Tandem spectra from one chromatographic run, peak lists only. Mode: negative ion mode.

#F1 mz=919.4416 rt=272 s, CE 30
919.4420	100
755.3640	4
901.4254	4

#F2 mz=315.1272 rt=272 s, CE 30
315.1278	100
151.0057	9

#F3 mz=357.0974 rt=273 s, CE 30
193.0513	100
133.0296	19
134.0361	18
192.0398	17
150.0316	13
177.0233	8

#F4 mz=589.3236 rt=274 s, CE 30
113.0234	100

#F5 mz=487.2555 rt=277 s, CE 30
276.0223	100

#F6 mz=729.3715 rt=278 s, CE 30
729.3713	100
243.1241	21
225.1126	9
603.2818	8

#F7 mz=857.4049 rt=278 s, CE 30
857.4028	100
371.0795	6
614.4626	4

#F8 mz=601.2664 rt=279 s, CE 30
601.2686	100
161.0248	63
233.0669	50
179.0354	17
173.0463	14
353.0849	13

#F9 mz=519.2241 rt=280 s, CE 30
161.0244	100
519.2225	41

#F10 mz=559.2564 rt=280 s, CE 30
161.0242	100
559.2579	90
179.0344	15
515.2930	10
397.1624	5

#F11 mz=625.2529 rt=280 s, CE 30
161.0232	100
419.2291	36
377.2202	23
581.2607	14

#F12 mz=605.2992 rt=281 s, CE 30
161.0234	100
605.2933	85
163.0297	24
208.1924	13

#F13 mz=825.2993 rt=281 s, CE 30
339.0506	100
229.0127	9
779.3625	7
151.1614	3

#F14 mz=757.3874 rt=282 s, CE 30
757.3889	100
739.3763	7
389.2520	4
472.4261	3

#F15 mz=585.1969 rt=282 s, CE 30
201.0169	100

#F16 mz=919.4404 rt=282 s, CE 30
919.4413	100

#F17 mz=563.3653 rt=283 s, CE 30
161.0241	100
519.2246	37
179.0347	17
135.0450	8
133.0291	7
477.2137	5
321.0624	3
381.0851	2
134.0373	1
519.3677	1
161.1125	1
132.9947	1

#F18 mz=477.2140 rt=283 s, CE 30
161.0242	100
477.2140	22
133.0279	22
135.0440	15
179.0358	14

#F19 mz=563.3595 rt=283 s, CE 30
161.0240	100
519.2241	42
179.0346	16
133.0293	6
135.0450	6
477.2148	4
161.0982	3
381.0818	3
161.1091	2
321.0644	1
519.3374	1
134.0380	1

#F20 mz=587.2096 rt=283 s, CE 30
519.2230	100
161.0237	51
201.0148	8
133.0290	7
173.0452	6

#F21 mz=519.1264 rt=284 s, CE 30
161.0242	100
179.0346	18
133.0290	10
135.0453	8
161.1019	5
381.0805	2
321.0638	2
134.0380	1

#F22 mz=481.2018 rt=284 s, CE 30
401.2451	100
203.0813	31
272.1880	18
481.2009	18
357.2557	10

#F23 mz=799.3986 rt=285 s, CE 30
799.3974	100

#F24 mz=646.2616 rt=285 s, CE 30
602.2693	100
161.0252	42
162.0271	16
520.2214	9
135.0449	7
302.7390	7

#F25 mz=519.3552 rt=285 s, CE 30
161.0240	100
179.0349	19
133.0287	10
135.0449	5
134.0379	2
161.1177	1
132.0205	1
161.1080	1

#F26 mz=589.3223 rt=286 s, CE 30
501.3096	100
483.2957	95
161.0458	49

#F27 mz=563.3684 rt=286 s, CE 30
161.0241	100
519.2247	40
179.0348	15
135.0446	7
133.0295	6
477.2141	5
161.1004	5
381.0833	3
519.3618	2
321.0606	2
203.0348	1
134.0373	1

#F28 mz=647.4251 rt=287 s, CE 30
603.2817	100
161.0240	57
179.0350	12
561.2731	7
135.0440	4
381.0827	2
603.4138	2
161.1010	2
133.0282	2
603.4617	2
603.4276	2
603.1350	1
603.8984	1
321.0624	1
603.7057	1

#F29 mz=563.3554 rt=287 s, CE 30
161.0242	100
519.2250	39
179.0347	19
133.0293	6
135.0449	6
477.2128	5
161.0982	2
321.0612	2
381.0825	2
519.3489	2
161.1086	1
161.1182	1

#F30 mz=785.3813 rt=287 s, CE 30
593.3195	100
739.3732	62
431.2687	13

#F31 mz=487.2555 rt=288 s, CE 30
487.3416	100

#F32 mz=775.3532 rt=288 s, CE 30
593.3213	100
739.3784	98
431.2671	44
775.3632	25

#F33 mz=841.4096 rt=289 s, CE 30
841.4088	100
799.4010	12
611.3200	5
123.5838	3

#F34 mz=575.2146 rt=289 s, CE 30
161.0241	100
531.2236	32
179.0354	12
477.2169	8

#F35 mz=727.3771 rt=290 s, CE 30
727.3790	100
563.3079	29
607.2547	22
651.2471	22
591.2463	5

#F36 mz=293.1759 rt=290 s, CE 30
221.1542	100
220.1477	55
205.1230	20
236.1061	10
192.1134	8
177.0934	7

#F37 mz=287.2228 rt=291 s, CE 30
287.2209	100

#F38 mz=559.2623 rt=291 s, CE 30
161.0244	100
515.2869	33

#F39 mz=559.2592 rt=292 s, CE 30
559.2596	100
161.0236	96
164.0742	30
179.0375	27

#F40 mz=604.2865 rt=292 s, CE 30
604.2851	100
161.0237	59
162.0287	31
180.0368	12
133.0800	11

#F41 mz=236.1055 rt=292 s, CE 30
177.0912	100

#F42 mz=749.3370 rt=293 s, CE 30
705.3488	100
161.0233	29
587.2872	22
353.0858	17
191.0574	11

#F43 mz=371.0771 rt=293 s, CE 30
205.0524	100

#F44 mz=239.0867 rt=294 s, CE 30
156.7872	100

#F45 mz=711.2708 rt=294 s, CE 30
542.1585	100
679.2448	47
292.1254	33

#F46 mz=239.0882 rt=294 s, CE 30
195.1403	100
139.0412	49
138.0690	39

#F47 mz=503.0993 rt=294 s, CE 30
193.0500	100
179.0355	32

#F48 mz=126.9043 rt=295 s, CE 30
126.9050	100

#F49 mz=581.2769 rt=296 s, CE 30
581.2788	100
206.0835	81
164.0719	48

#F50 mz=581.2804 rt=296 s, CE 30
206.0813	100
164.0717	72

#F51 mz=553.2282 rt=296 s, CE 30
127.0003	100

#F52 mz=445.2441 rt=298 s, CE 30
400.9597	100

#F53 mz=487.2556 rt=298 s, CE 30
113.0236	100

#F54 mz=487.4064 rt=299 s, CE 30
101.0248	100

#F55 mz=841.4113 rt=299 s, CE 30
841.4081	100
799.4014	11
781.3810	4
739.3795	3

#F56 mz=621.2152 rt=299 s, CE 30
127.0033	100
467.2251	65

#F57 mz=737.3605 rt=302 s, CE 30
293.2131	100
397.1357	53
415.1479	34

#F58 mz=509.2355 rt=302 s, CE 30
173.0462	100
175.9742	42

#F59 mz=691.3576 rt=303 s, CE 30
293.2115	100

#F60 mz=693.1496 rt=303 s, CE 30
339.0532	100
229.0166	41
295.0602	27

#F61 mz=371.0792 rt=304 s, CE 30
172.4340	100

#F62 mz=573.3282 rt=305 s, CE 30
375.0653	100

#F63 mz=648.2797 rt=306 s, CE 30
604.2854	100
161.0238	57
162.0261	8
301.2785	5

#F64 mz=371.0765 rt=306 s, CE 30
190.0283	100
173.0251	79

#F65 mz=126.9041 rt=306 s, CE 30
126.9039	100

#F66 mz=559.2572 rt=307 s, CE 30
559.2548	100
161.0244	44
299.7173	21

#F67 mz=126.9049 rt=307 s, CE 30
126.9052	100

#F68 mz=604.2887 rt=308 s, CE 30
604.2846	100
161.0237	96
162.0273	55
179.0368	20

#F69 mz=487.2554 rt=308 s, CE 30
328.0315	100

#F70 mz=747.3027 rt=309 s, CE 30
335.0746	100
173.0458	81
543.1120	54
179.0352	36

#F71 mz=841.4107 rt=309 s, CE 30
841.4120	100
799.4025	16

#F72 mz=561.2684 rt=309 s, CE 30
161.0247	100
561.2687	100

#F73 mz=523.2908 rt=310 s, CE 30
523.2906	100
449.2497	82
431.2455	49
161.0225	43
133.0280	30

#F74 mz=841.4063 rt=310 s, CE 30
841.4083	100

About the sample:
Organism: Ipomoea batatas
Instrument: Shimadzu LCMS-9030
Material: leaves
Method: reversed-phase C18, negative mode, Shimadzu LCMS-9030 qTOF
Strain: Jane
Extract: 80% methanol
Run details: chromatography: Reversed phase; Shim pack Velox C18 (100 x 2.1 mm, 2.7 um); number: 4
Study: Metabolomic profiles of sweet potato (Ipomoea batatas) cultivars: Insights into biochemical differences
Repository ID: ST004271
